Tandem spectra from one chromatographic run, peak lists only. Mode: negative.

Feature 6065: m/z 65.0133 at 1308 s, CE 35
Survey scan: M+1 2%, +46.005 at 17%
64.0055 (int. 5);
65.0133 (int. 100)

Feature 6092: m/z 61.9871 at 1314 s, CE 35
61.9872 (int. 100);
61.9952 (int. 22)

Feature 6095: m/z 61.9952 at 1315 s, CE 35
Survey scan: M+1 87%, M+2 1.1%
61.9872 (int. 100);
61.9952 (int. 22)

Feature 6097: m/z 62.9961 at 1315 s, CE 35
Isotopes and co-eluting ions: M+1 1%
62.9961 (int. 100)

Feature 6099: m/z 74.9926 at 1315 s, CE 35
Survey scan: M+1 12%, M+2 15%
59.9660 (int. 1);
74.9926 (int. 100)

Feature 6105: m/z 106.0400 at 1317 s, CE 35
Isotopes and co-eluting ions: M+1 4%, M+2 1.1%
64.0181 (int. 12);
65.0133 (int. 20);
75.0534 (int. 1);
79.0291 (int. 1);
106.0400 (int. 100)

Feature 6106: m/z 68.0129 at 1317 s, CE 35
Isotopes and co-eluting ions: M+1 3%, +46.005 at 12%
50.0024 (int. 78);
65.9973 (int. 4);
68.0130 (int. 100)

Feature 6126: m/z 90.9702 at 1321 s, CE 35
50.0024 (int. 36);
59.0127 (int. 1);
59.9661 (int. 3);
64.0055 (int. 2);
64.0180 (int. 5);
72.9771 (int. 1);
74.9896 (int. 23);
84.9314 (int. 1);
90.9702 (int. 100)

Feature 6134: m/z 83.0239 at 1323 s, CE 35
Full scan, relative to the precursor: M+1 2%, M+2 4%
56.0004 (int. 1);
65.0134 (int. 3);
65.9165 (int. 1);
65.9973 (int. 1);
68.0004 (int. 3);
83.0239 (int. 100)

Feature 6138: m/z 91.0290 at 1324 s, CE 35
50.0024 (int. 42);
59.9660 (int. 3);
64.0180 (int. 6);
65.0133 (int. 3);
74.9896 (int. 30);
91.0290 (int. 100)

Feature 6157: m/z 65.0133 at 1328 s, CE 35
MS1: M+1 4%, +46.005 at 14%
64.0055 (int. 4);
64.9857 (int. 1);
65.0133 (int. 100)

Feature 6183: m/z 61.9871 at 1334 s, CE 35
61.9872 (int. 100);
61.9952 (int. 23)

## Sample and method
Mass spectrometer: Q Exactive
Run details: method: data-dependent acquisition, negative mode, collision energy 35; run type: pooled QC; material: Marine particulate matter; chromatography: HILIC; SeQuant ZIC- pHILIC (150 x 2.1mm,5um)
Study: Homarine catabolism: Isotope-tracing metabolomics experiments for cruise TN397
Accession: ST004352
